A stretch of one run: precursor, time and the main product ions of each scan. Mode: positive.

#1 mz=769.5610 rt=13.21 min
	146.9819: 111
	184.0742: 999
	341.3057: 185
	624.5073: 212
	625.5123: 205
	627.5380: 606
	628.5432: 289
	758.5714: 162
	766.5112: 128
	769.5558: 105

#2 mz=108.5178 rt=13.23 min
	88.0049: 212
	97.0027: 557
	97.0178: 327
	98.0113: 999
	98.9497: 133
	106.0151: 292

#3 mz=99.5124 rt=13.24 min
	88.0011: 102
	89.0023: 63
	90.9645: 43
	92.9182: 32
	94.9441: 56
	97.0099: 999
	97.8536: 54
	98.0095: 179

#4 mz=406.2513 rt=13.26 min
	86.0959: 316
	125.0004: 179
	163.0161: 246
	184.0722: 377
	189.0078: 336
	334.1693: 502
	337.1655: 999
	339.1671: 245
	352.1770: 168
	354.1937: 285

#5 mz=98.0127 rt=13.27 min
	88.0050: 999
	92.9480: 175
	98.0156: 441

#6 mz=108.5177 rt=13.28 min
	87.0032: 115
	96.0637: 111
	97.0081: 322
	98.0139: 999

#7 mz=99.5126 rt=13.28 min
	81.9419: 70
	85.9938: 84
	87.0910: 80
	88.0052: 662
	94.9456: 37
	96.9835: 74
	97.0099: 999
	98.0081: 285

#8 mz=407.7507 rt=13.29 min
	86.0969: 313
	163.0172: 426
	184.0747: 530
	189.0075: 277
	334.1716: 307
	337.1658: 999
	338.1695: 260
	339.1637: 214
	354.1963: 211
	407.7490: 377

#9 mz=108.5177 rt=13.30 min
	88.0043: 148
	97.0086: 114
	98.0128: 999
	98.9510: 54
	100.0156: 104
	106.0118: 155

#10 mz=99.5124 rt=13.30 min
	87.0051: 82
	88.0053: 354
	92.9477: 33
	97.0105: 999
	97.1299: 49
	98.0106: 82

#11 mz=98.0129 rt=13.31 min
	78.9981: 258
	88.0048: 999
	98.0148: 439

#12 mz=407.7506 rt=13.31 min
	86.0960: 380
	163.0201: 334
	184.0772: 370
	189.0065: 340
	191.0037: 339
	334.1673: 431
	337.1672: 999
	339.1606: 316
	354.1990: 311
	407.7512: 376

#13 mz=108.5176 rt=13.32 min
	96.0101: 157
	97.0103: 399
	98.0131: 999
	106.0160: 304

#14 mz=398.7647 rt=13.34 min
	86.0950: 95
	125.0002: 86
	319.1954: 113
	331.2162: 228
	337.2061: 999
	338.2114: 179
	339.2220: 305
	355.2159: 144
	357.2309: 119
	398.7640: 581

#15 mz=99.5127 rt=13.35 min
	74.9356: 76
	77.9968: 67
	87.0021: 379
	87.9869: 70
	88.0040: 437
	97.0090: 999
	98.0068: 379

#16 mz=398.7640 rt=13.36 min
	86.0964: 122
	319.1953: 114
	321.2099: 95
	331.2188: 154
	337.2055: 999
	338.2090: 208
	339.2230: 301
	355.2188: 180
	357.2325: 159
	398.7636: 372

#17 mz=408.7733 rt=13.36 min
	163.0170: 536
	181.0262: 288
	184.0737: 408
	313.2061: 469
	331.2165: 999
	335.1651: 384
	337.1697: 330
	337.2087: 551
	339.1638: 317
	395.7601: 304

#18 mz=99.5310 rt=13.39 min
	77.9984: 82
	78.9987: 52
	82.9970: 82
	87.0035: 465
	87.9878: 75
	88.0246: 132
	96.0097: 189
	97.0089: 999
	98.0061: 80

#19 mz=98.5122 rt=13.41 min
	86.0101: 95
	87.0031: 999
	88.0261: 92
	90.9471: 306
	96.0107: 418
	97.0116: 255

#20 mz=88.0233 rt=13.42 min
	86.5062: 999

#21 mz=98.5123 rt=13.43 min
	77.0011: 40
	87.0043: 999
	88.0039: 67
	88.0242: 70
	90.9454: 35
	95.0162: 116
	96.0108: 452
	97.0100: 227

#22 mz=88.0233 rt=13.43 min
	78.0008: 439
	86.5077: 999

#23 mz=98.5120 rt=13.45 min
	77.9972: 42
	87.0034: 926
	87.1113: 45
	88.0199: 55
	89.9364: 37
	90.9473: 42
	96.0090: 999
	97.0072: 92

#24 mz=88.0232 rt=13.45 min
	77.9985: 562
	86.0056: 999

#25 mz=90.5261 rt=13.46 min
	77.9993: 58
	79.0149: 107
	87.0036: 999
	87.0336: 55
	87.9319: 36
	87.9872: 71
	88.0223: 342

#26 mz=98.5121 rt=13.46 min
	86.0061: 150
	87.0041: 999
	87.0868: 44
	88.0033: 32
	88.9513: 39
	90.0106: 51
	90.9454: 33
	95.0137: 94
	96.0098: 647
	97.0081: 35

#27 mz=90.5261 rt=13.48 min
	78.0004: 70
	79.0178: 51
	87.0036: 999
	88.0071: 87
	88.0236: 360
	88.9993: 51

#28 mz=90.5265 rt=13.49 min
	77.9967: 47
	79.0173: 32
	87.0045: 999
	88.0237: 201

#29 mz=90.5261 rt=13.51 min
	77.9970: 95
	79.0186: 83
	87.0036: 999
	87.0689: 33
	88.0053: 93
	88.0223: 410
	88.1177: 41

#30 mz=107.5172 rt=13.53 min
	75.0091: 244
	84.0410: 187
	86.0065: 726
	86.1084: 170
	87.0002: 301
	93.0208: 999
	95.0146: 159
	96.0114: 165
	98.0145: 136
	105.0193: 170

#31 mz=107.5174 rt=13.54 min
	77.0007: 101
	84.0160: 433
	86.0062: 295
	87.0029: 120
	93.0193: 553
	95.0115: 999
	96.0240: 143
	104.0326: 147

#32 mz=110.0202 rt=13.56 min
	86.0068: 78
	87.0042: 999
	95.0117: 51
	96.0095: 690
	97.0093: 50
	98.0136: 172
	99.0124: 286
	99.9468: 60
	105.0150: 86
	110.0207: 97

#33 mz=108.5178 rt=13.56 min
	77.9983: 106
	87.0045: 999
	95.0118: 54
	96.0092: 712
	99.0114: 96
	99.9470: 44
	105.0147: 54

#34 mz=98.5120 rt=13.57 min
	77.9984: 108
	86.9639: 32
	87.0039: 924
	88.0035: 56
	90.0112: 47
	90.9484: 40
	95.0095: 31
	96.0088: 999
	97.0101: 101

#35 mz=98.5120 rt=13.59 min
	77.9987: 42
	86.0061: 110
	87.0045: 999
	95.0105: 43
	96.0093: 808

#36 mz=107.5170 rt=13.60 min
	75.0101: 114
	86.0060: 332
	87.0038: 111
	93.0216: 999
	95.0148: 199
	96.0094: 114
	97.0256: 177
	98.0165: 118
	99.0138: 118
	102.0235: 122

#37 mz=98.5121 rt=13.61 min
	86.0078: 33
	87.0036: 996
	88.0059: 55
	90.9489: 52
	96.0101: 999

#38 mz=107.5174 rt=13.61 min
	75.0098: 139
	84.0135: 196
	86.0061: 355
	87.0073: 185
	93.0212: 999
	95.0155: 237
	96.0000: 144
	99.1372: 72
	102.0300: 113
	104.8680: 129

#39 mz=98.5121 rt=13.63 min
	86.0045: 39
	87.0037: 999
	90.9471: 48
	95.9758: 34
	96.0096: 763

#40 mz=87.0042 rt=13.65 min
	75.0116: 911
	87.0018: 999

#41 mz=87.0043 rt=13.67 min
	80.0125: 862
	84.0147: 772
	87.0035: 999

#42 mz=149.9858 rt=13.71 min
	90.9016: 453
	107.9319: 415
	123.9602: 528
	126.9670: 867
	127.0368: 471
	130.9988: 660
	131.9276: 377
	140.9517: 999
	146.9986: 999
	149.9893: 377

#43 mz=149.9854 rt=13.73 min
	88.0748: 434
	108.9626: 526
	122.0175: 342
	126.9721: 394
	131.9331: 394
	132.0029: 552
	132.1071: 710
	140.9499: 815
	144.9863: 999
	146.9943: 394

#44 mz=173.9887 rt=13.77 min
	99.0055: 150
	131.9299: 761
	132.0051: 200
	133.9231: 158
	140.9867: 138
	149.9408: 500
	150.0141: 999
	150.9705: 211
	151.9383: 181
	160.9840: 127

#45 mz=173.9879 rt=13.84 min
	131.9297: 429
	132.0021: 352
	133.9283: 265
	148.9804: 156
	149.9408: 858
	150.0133: 999
	150.9740: 203
	151.9836: 298
	164.9852: 156
	167.9506: 156

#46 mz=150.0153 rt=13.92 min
	88.0774: 500
	100.9842: 328
	110.9767: 357
	113.9639: 999
	128.0171: 770
	131.9326: 813
	132.0036: 742
	138.0172: 400
	140.9516: 927
	144.9847: 614

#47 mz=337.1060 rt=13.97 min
	131.0022: 65
	141.1144: 71
	172.1917: 65
	178.9777: 112
	198.9370: 62
	205.9844: 62
	227.9341: 73
	244.9937: 112
	268.8714: 62
	337.1068: 999

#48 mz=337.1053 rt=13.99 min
	159.9476: 91
	209.0318: 91
	209.0546: 100
	234.0711: 106
	243.9876: 103
	259.0055: 103
	296.9417: 115
	308.9289: 94
	326.3785: 91
	337.1065: 999

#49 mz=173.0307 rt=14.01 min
	101.0109: 82
	130.9660: 206
	131.9312: 172
	132.0032: 218
	140.0326: 95
	148.9738: 221
	149.9396: 112
	150.0143: 999
	150.9802: 124
	168.9720: 87

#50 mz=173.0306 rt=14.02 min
	84.9623: 113
	115.0412: 86
	131.9314: 196
	132.0013: 123
	141.9910: 86
	148.9780: 147
	149.9401: 363
	150.0143: 999
	150.9760: 250
	151.9353: 130

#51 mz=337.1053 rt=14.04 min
	184.9868: 79
	224.9196: 72
	235.1686: 84
	253.9272: 72
	269.9756: 65
	278.8711: 65
	296.0117: 63
	311.9467: 61
	312.9940: 65
	337.1073: 999

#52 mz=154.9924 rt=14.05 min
	81.0686: 100
	99.9866: 118
	112.0282: 129
	113.9636: 394
	126.0280: 181
	126.9613: 125
	129.0312: 147
	131.9752: 999
	133.9758: 217
	148.9723: 103

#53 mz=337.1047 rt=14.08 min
	89.0592: 85
	151.0090: 88
	203.9656: 82
	239.0447: 85
	245.0434: 93
	249.1666: 106
	263.0096: 88
	295.0098: 106
	311.8428: 90
	337.1073: 999

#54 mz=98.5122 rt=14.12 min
	77.9819: 62
	80.9526: 73
	86.0076: 81
	87.0039: 999
	90.9463: 55
	95.0101: 91
	95.9615: 31
	96.0085: 630
	96.0433: 55
	96.1333: 78

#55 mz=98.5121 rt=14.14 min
	77.9981: 56
	80.9469: 50
	86.0098: 74
	87.0043: 999
	96.0101: 506

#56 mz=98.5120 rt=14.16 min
	77.9965: 81
	86.0044: 85
	87.0039: 689
	96.0090: 999

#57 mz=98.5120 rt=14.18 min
	77.0065: 179
	87.0040: 999
	95.9413: 105
	96.0096: 912
	96.0829: 124

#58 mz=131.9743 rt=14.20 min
	86.0963: 383
	88.0093: 146
	97.0109: 116
	104.0111: 129
	113.9623: 999
	119.9981: 90
	122.0198: 224
	129.0323: 297

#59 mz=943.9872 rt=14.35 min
	552.6695: 103
	568.3369: 84
	674.0380: 91
	677.7297: 91
	708.1624: 128
	722.9087: 100
	729.8129: 75
	742.3162: 109
	778.2802: 84
	943.9970: 999

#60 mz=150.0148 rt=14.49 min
	102.9697: 159
	104.0358: 212
	128.0226: 781
	132.0035: 298
	132.0952: 172
	136.9930: 185
	140.9526: 159
	147.0192: 218
	150.0143: 999

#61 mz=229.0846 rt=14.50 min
	128.9525: 215
	146.9637: 201
	157.9941: 181
	159.9719: 269
	163.9407: 563
	175.0421: 181
	181.9512: 245
	186.9542: 823
	204.9682: 999
	205.9796: 201

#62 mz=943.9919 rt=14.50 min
	412.4310: 99
	542.7020: 85
	673.0059: 82
	700.0706: 170
	700.2005: 99
	705.3270: 92
	773.1818: 85
	814.6937: 92
	818.8387: 136
	943.9875: 999

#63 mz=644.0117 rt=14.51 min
	113.0220: 110
	263.0375: 88
	339.8788: 95
	383.0690: 88
	448.8938: 136
	485.5329: 129
	508.1360: 99
	540.4922: 173
	557.4945: 143
	644.0052: 999

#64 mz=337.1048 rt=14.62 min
	169.0085: 111
	214.9444: 93
	233.0483: 120
	243.0005: 88
	244.9211: 91
	255.9894: 111
	266.9867: 111
	296.9758: 117
	308.9028: 99
	337.1051: 999

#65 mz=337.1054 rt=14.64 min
	111.1085: 71
	116.1095: 58
	151.0053: 117
	158.9977: 52
	203.9698: 52
	208.0053: 67
	229.8965: 63
	307.9191: 52
	335.1302: 76
	337.1044: 999

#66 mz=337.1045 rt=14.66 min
	164.9216: 92
	214.9447: 69
	234.9807: 69
	243.9663: 67
	244.9505: 139
	263.0053: 82
	272.8804: 67
	290.9826: 64
	330.3668: 72
	337.1043: 999

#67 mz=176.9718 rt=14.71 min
	99.0224: 459
	122.0164: 347
	124.9998: 377
	130.9983: 734
	132.0863: 245
	149.0175: 357
	151.0015: 265
	166.0124: 275
	167.0265: 999
	167.0526: 367

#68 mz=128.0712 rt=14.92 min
	78.9963: 215
	104.0255: 190
	109.0327: 304
	117.9349: 171
	128.0708: 999

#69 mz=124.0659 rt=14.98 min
	78.9860: 833
	80.0494: 999
	88.0400: 479
	96.0433: 458

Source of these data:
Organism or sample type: Mus musculus
Instrument: maXis
Material: fetal liver
Treatment: poly I:C, no Streptococcus
Title: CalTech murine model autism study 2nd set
